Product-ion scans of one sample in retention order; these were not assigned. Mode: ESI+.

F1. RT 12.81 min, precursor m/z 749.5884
++++ (>60%)	357.285
+++ (25-60%)	358.287
++ (5-25%)	76.016 101.077 115.074 147.111 169.086 177.168 218.219 249.185 349.221 357.336 373.242 455.249

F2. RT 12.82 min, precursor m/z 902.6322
++++ (>60%)	492.321
+++ (25-60%)	508.313
++ (5-25%)	236.096 243.213 339.268 357.288 493.319 494.337 509.323 711.546 864.606 865.582 866.605 884.634

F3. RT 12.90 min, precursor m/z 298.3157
++++ (>60%)	298.316
++ (5-25%)	113.084 116.111 130.124 134.965 151.078 162.018 184.894 205.026 216.894 229.146 256.262 275.256 296.311

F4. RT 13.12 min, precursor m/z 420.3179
++++ (>60%)	136.042 420.317
++ (5-25%)	108.046 110.064 154.052 234.118 262.142 402.308 403.316
+ (<5%)	138.058 206.089 220.103 376.322 377.318

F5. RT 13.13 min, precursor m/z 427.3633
++++ (>60%)	165.094
++ (5-25%)	109.104 137.100 163.083 166.098 185.016 205.127 343.199
+ (<5%)	97.107 149.127 159.121 172.964 198.997 389.110

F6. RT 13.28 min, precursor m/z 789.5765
++++ (>60%)	789.579
++ (5-25%)	397.273 415.293
+ (<5%)	123.849 147.110 357.284 372.980 410.232 415.139 416.286 446.717 607.615 620.560 670.267

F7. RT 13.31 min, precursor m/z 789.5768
++++ (>60%)	789.573
++ (5-25%)	397.276
+ (<5%)	153.049 184.074 241.167 244.171 357.287 358.289 415.283 433.307 775.510 786.386 786.546 787.998

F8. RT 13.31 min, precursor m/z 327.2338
++++ (>60%)	327.232
+++ (25-60%)	256.267
++ (5-25%)	115.968 118.982 161.105 212.119 215.899 229.209 238.874 257.273 285.282 286.297 311.060 325.222

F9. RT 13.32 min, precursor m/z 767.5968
++++ (>60%)	357.283
+++ (25-60%)	358.286
++ (5-25%)	163.153 175.149 181.121 301.210 311.279 339.268 340.280
+ (<5%)	109.103 161.136 188.050 215.182 251.184

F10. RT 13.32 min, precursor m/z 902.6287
++++ (>60%)	492.320
++ (5-25%)	339.271 357.285 492.394 493.319 494.328 848.607 866.605 884.605
+ (<5%)	215.180 321.261 848.586 849.596 902.633

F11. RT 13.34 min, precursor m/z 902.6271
++++ (>60%)	492.319
+++ (25-60%)	493.322
++ (5-25%)	154.055 321.263 339.273 357.284 358.293 493.412 494.331 510.323 849.600 866.596 867.615 884.606

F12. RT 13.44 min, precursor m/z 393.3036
++++ (>60%)	149.026 393.304
++ (5-25%)	96.960 136.040 150.030 170.996 174.995 181.061 281.182 282.188 305.125 345.295 345.341 391.343

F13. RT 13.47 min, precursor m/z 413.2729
++++ (>60%)	301.147 413.269
+++ (25-60%)	189.018 302.144
++ (5-25%)	163.152 192.006 247.171 275.123 297.825 301.201 310.061 331.067 349.870 393.085

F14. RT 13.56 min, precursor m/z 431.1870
++++ (>60%)	431.183
+++ (25-60%)	135.089 151.080 191.111
++ (5-25%)	101.072 152.089 176.950 250.891 307.271 338.827 383.908 416.155 416.197 429.394

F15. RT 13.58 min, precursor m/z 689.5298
++++ (>60%)	689.523
++ (5-25%)	132.990 164.927 170.975 184.892 187.135 242.867 343.283 361.159 392.208 451.954 509.160 604.605 687.480

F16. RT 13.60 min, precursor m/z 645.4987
++++ (>60%)	645.498
++ (5-25%)	280.120
+ (<5%)	190.102 197.138 212.132 343.245 364.896 480.068 529.336 549.305 589.903 625.638 630.011 643.459

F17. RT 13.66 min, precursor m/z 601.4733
++++ (>60%)	601.475
++ (5-25%)	147.020 179.098 184.892 196.860 235.801 308.974 320.961 349.915 376.176 380.239 414.855 437.207 568.968

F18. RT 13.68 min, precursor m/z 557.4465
++++ (>60%)	557.446
++ (5-25%)	555.446
+ (<5%)	94.972 111.032 160.840 163.068 169.070 194.003 331.183 333.248 348.175 397.093 492.152 538.423

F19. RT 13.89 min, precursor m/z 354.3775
++++ (>60%)	354.377
+++ (25-60%)	284.295
++ (5-25%)	158.160 172.173 285.300
+ (<5%)	97.101 98.106 144.016 214.050 233.153 243.100 285.341 352.346 352.380

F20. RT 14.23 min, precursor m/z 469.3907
++++ (>60%)	469.390
++ (5-25%)	166.167 183.172 191.112 199.049 259.095 269.132 301.065 405.450 408.964 411.379 421.063 449.189 467.375

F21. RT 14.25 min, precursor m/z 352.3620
++++ (>60%)	352.357
++ (5-25%)	109.103 142.937 158.154 159.132 172.990 206.133 218.135 219.055 229.196 245.199 257.147 272.157 305.197

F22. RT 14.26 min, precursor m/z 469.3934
++++ (>60%)	469.392
++ (5-25%)	128.982 163.073 173.995 177.116 221.114 234.043 242.059 258.996 279.150 330.163 377.183 396.221 420.468

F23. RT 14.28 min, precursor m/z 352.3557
++++ (>60%)	352.361
++ (5-25%)	99.044 109.933 134.074 148.991 156.140 172.987 204.982 211.921 240.191 258.245 265.108 286.844 296.115

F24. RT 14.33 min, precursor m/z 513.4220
++++ (>60%)	513.419
++ (5-25%)	107.084 117.075 164.086 173.019 184.898 185.894 190.904 205.170 233.092 256.279 275.998 287.077 327.112

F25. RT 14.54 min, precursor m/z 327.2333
++++ (>60%)	327.233
++ (5-25%)	117.963 158.970 176.996 190.905 198.133 210.885 215.898 220.878 222.867 233.897 240.885 256.270 325.218

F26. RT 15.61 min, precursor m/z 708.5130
++++ (>60%)	495.270 551.326 607.396 663.455 664.448
+++ (25-60%)	496.268 552.335 608.381
++ (5-25%)	382.707 439.199 440.297 607.519 609.386 665.455

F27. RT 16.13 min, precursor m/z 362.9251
++++ (>60%)	158.962
+++ (25-60%)	226.951
++ (5-25%)	90.976 110.073 123.119 156.978 175.040 187.104 202.895 209.036 213.767 287.239 319.206 348.381

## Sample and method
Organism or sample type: Homo sapiens
MS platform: maXis
Study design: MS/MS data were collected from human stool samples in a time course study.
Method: maXis instrument, MS/MS
Material: stool
Project: Human Stool Study from Human Stool
